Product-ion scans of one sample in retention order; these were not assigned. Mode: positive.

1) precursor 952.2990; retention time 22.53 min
main peaks at m/z 237.0801 / 902.6708 / 903.2802.
other peaks at m/z 311.0773 / 607.1707 / 681.2440.

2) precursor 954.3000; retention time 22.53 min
main peaks at m/z 237.0792 / 238.0799 / 239.0758.
other peaks at m/z 163.0603 / 207.0686 / 223.0636 / 311.0980.

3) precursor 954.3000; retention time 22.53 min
main peaks at m/z 237.0222 / 904.4271 / 905.2001.
other peaks at m/z 238.0214 / 239.0589 / 683.1615 / 903.6705.

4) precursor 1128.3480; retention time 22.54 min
main peaks at m/z 503.4033 / 697.9600 / 745.1480 / 757.4681 / 777.4678 / 780.4834 / 800.6671 / 807.5837 / 877.9065 / 953.0043 / 965.6799 / 967.1235 / 1016.3939 / 1039.0656 / 1041.1910 / 1071.2937 / 1078.9265 / 1085.0502 / 1097.8162 / 1110.9351.
other peaks at m/z 429.1572 / 487.2892 / 766.5524 / 795.9913 / 819.1396 / 1069.6528 / 1074.9773 / 1112.3093.

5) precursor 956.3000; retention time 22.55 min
main peaks at m/z 237.0791 / 238.0796 / 239.0757.
other peaks at m/z 163.0601 / 207.0684 / 223.0630 / 240.0770 / 241.0718 / 311.0972 / 312.0984 / 313.0941.

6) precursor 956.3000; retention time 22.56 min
main peaks at m/z 906.4557 / 907.2072.
other peaks at m/z 237.0892 / 238.0423 / 239.0129 / 685.1570 / 905.5590.

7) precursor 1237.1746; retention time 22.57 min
main peaks at m/z 1013.0773 / 1027.1876 / 1100.0562 / 1101.1843 / 1115.1257 / 1131.1758 / 1188.5692 / 1189.2593 / 1203.2823 / 1204.6086 / 1205.2461 / 1221.0681.
other peaks at m/z 523.1841 / 548.9808 / 822.7706 / 851.0900 / 879.2928 / 1026.4315 / 1106.6414 / 1114.2258 / 1116.8884 / 1149.1324 / 1201.3981 / 1202.1216 / 1205.9761 / 1210.0161 / 1219.8123 / 1222.0707.

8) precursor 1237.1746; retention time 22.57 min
main peaks at m/z 1100.1342 / 1113.9594 / 1188.0304 / 1201.8998 / 1204.0836 / 1219.1941 / 1220.1125.
other peaks at m/z 624.1228 / 884.3163 / 937.9120 / 966.1596 / 1012.0373 / 1026.0483 / 1038.8773 / 1098.8915 / 1105.4727 / 1128.0901 / 1130.1963 / 1174.4377 / 1177.6722 / 1178.6869 / 1183.8519 / 1202.6134 / 1221.0579.

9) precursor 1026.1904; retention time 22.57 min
main peaks at m/z 147.0655 / 149.0447 / 207.0319 / 221.0841 / 222.0847 / 225.0429 / 239.0949 / 281.0508 / 299.0616 / 341.0174 / 400.9843 / 401.9843 / 460.9512 / 461.9516 / 534.9698 / 535.9702 / 594.9365 / 595.9372 / 609.9897 / 654.9035 / 655.9030 / 668.9554 / 669.9564 / 728.9226 / 729.9220 / 742.9738 / 743.9749.
other peaks at m/z 608.9899.

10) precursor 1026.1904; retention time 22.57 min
main peaks at m/z 906.1310 / 993.1701 / 994.1405 / 1010.1793.
other peaks at m/z 832.0971 / 905.1887 / 1009.1539.

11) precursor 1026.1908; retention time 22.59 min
main peaks at m/z 147.0655 / 149.0447 / 207.0321 / 221.0841 / 225.0430 / 281.0510 / 341.0175 / 400.9840 / 460.9511 / 475.0034 / 534.9693 / 594.9361 / 608.9883 / 654.9035 / 668.9551 / 728.9223 / 742.9745.
other peaks at m/z 239.0947 / 266.9987 / 285.0093 / 299.0612 / 326.9655 / 344.9758 / 355.0687 / 359.0300 / 415.0368 / 418.9946 / 816.9929.

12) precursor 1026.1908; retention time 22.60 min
main peaks at m/z 905.0628 / 993.0805 / 1009.1887.
other peaks at m/z 831.0532 / 919.1549 / 1008.5093.

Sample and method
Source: Homo sapiens
Acquired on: LTQ Velos ETD
Material: cerebrospinal fluid
Clinical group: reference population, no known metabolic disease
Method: LC-MS/MS lipidomics, positive mode
Project: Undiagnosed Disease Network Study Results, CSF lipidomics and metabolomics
